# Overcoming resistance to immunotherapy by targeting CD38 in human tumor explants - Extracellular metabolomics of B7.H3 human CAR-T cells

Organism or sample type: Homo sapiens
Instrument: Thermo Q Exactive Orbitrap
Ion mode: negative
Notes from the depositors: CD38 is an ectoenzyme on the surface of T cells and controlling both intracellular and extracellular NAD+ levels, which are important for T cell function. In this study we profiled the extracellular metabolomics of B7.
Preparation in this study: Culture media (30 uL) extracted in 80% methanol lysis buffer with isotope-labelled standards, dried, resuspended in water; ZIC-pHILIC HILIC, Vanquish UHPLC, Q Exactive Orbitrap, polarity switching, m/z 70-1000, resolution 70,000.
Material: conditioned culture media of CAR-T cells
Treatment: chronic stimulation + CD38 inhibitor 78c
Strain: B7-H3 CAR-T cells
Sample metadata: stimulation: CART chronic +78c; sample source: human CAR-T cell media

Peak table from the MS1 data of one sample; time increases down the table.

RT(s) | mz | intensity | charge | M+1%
569 | 157.050 | 3.2e5 | - | -
569 | 366.068 | 3.1e5 | - | -
569 | 350.049 | 3.0e5 | - | -
570 | 123.056 | 7.8e5 | - | -
570 | 323.029 | 7.7e5 | - | -
570 | 372.030 | 4.3e5 | - | -
571 | 452.095 | 1.3e6 | 1 | 32
571 | 309.080 | 8.3e5 | - | -
571 | 356.975 | 8.3e5 | - | -
571 | 178.032 | 4.5e5 | - | -
572 | 174.961 | 4.4e5 | - | -
574 | 337.077 | 6.6e5 | - | -
574 | 369.056 | 4.2e5 | - | -
575 | 349.041 | 6.4e5 | - | -
575 | 866.357 | 5.9e5 | 2 | 96
576 | 201.099 | 4.1e5 | - | -
576 | 117.036 | 3.3e5 | - | -
577 | 385.062 | 8.4e5 | - | -
577 | 577.233 | 6.1e5 | 3 | 68
578 | 206.046 | 3.1e5 | - | -
578 | 195.077 | 3.0e5 | - | -
579 | 194.045 | 8.1e5 | - | -
579 | 243.062 | 5.7e5 | - | -
579 | 258.920 | 3.5e5 | - | -
579 | 229.035 | 3.4e5 | - | -
580 | 324.093 | 1.3e6 | - | -
580 | 108.045 | 6.9e5 | - | -
580 | 238.035 | 3.0e5 | - | -
582 | 133.014 | 2.0e6 | - | -
582 | 209.030 | 1.7e6 | - | -
582 | 265.082 | 1.6e6 | - | -
582 | 337.041 | 1.4e6 | - | -
582 | 127.003 | 1.4e6 | - | -
582 | 343.030 | 9.7e5 | - | -
582 | 383.047 | 8.5e5 | - | -
582 | 275.088 | 4.5e5 | - | -
582 | 332.976 | 3.4e5 | - | -
583 | 231.059 | 7.3e5 | - | -
583 | 193.035 | 5.9e5 | - | -
583 | 200.056 | 4.1e5 | - | -
583 | 291.072 | 4.0e5 | - | -
583 | 210.041 | 3.0e5 | - | -
583 | 185.009 | 2.9e5 | - | -
584 | 247.045 | 3.0e6 | 1 | 10
584 | 323.062 | 2.5e6 | 1 | 12
584 | 365.053 | 1.5e6 | 1 | 16
584 | 203.019 | 1.4e6 | - | -
584 | 171.030 | 1.3e6 | - | -
584 | 108.042 | 1.3e6 | - | -
584 | 257.033 | 9.6e5 | - | -
584 | 141.019 | 8.9e5 | - | -
584 | 153.019 | 7.7e5 | - | -
584 | 251.040 | 7.7e5 | - | -
584 | 175.061 | 7.0e5 | - | -
584 | 285.986 | 5.3e5 | - | -
584 | 284.098 | 5.3e5 | - | -
584 | 204.051 | 4.9e5 | - | -
584 | 427.035 | 4.7e5 | - | -
584 | 236.988 | 4.3e5 | - | -
584 | 364.057 | 4.2e5 | - | -
584 | 313.004 | 4.1e5 | - | -
584 | 208.009 | 3.3e5 | - | -
584 | 183.030 | 3.2e5 | - | -
584 | 289.067 | 3.1e5 | - | -
584 | 278.034 | 3.0e5 | - | -
584 | 213.017 | 2.8e5 | - | -
585 | 219.051 | 2.2e6 | 1 | 11
585 | 246.042 | 1.7e6 | - | -
585 | 390.981 | 1.6e6 | 1 | 13
585 | 201.040 | 1.3e6 | - | -
585 | 190.035 | 1.0e6 | - | -
585 | 382.100 | 8.0e5 | - | -
585 | 77.028 | 7.8e5 | - | -
585 | 215.019 | 6.9e5 | - | -
585 | 217.063 | 6.4e5 | - | -
585 | 234.062 | 6.3e5 | - | -
585 | 193.023 | 5.3e5 | - | -
585 | 389.985 | 4.2e5 | - | -
585 | 314.965 | 4.1e5 | - | -
585 | 144.015 | 4.0e5 | - | -
585 | 377.072 | 3.8e5 | - | -
585 | 266.998 | 3.8e5 | - | -
585 | 248.041 | 3.7e5 | - | -
585 | 245.046 | 3.4e5 | - | -
585 | 167.046 | 3.3e5 | - | -
585 | 144.028 | 3.3e5 | - | -
585 | 364.985 | 3.0e5 | - | -
585 | 351.037 | 3.0e5 | - | -
585 | 369.046 | 3.0e5 | - | -
586 | 304.048 | 1.1e6 | - | -
586 | 273.070 | 5.6e5 | - | -
586 | 344.976 | 4.0e5 | - | -
586 | 303.052 | 3.4e5 | - | -
586 | 72.009 | 3.0e5 | - | -
587 | 214.048 | 2.6e6 | - | -
587 | 305.051 | 1.5e6 | - | -
587 | 321.046 | 9.2e5 | 1 | 16
587 | 391.088 | 9.0e5 | - | -
587 | 276.053 | 8.1e5 | - | -
587 | 351.074 | 3.3e5 | - | -
